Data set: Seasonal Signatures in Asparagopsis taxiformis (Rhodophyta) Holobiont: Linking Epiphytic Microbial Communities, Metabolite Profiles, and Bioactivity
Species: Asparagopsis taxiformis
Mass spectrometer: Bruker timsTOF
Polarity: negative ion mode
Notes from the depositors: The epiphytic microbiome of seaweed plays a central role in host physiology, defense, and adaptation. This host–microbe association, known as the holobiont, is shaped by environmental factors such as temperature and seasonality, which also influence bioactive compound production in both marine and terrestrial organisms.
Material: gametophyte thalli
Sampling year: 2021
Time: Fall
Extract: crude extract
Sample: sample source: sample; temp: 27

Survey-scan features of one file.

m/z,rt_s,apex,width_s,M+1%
139.021,672,3.7e3,5,-
221.067,672,3.0e3,89,-
144.965,672,2.1e3,108,-
595.471,674,2.1e3,15,-
320.998,675,1.8e3,9,-
927.519,675,1.8e3,5,-
140.938,675,1.6e3,26,-
702.303,676,2.1e3,17,-
499.338,677,2.6e3,6,-
529.353,679,3.4e3,6,-
326.270,682,2.0e3,17,-
708.255,683,2.4e3,11,-
476.276,683,2.4e3,10,-
391.021,683,2.1e3,8,-
316.249,683,1.4e3,7,-
135.895,683,1.4e3,24,-
556.302,683,1.3e3,5,-
496.282,684,1.9e3,9,-
703.300,684,1.2e3,5,-
437.320,690,2.7e3,5,-
461.363,691,2.7e3,8,-
328.286,691,2.1e3,7,-
720.295,692,3.4e3,9,-
937.588,695,3.9e3,10,52
234.921,696,1.5e3,19,-
355.322,696,1.4e3,20,-
254.927,699,1.3e3,12,-
100.968,700,2.2e3,13,-
374.860,700,2.2e3,12,-
174.954,700,1.9e3,20,-
156.943,700,1.7e3,13,-
290.903,700,1.3e3,9,-
172.843,700,1.2e3,16,-
378.852,701,3.4e3,11,-
320.881,701,3.3e3,9,-
180.941,701,3.2e3,15,-
239.912,701,2.9e3,13,-
300.875,701,2.5e3,9,-
382.841,701,1.8e3,9,-
380.848,701,1.7e3,7,-
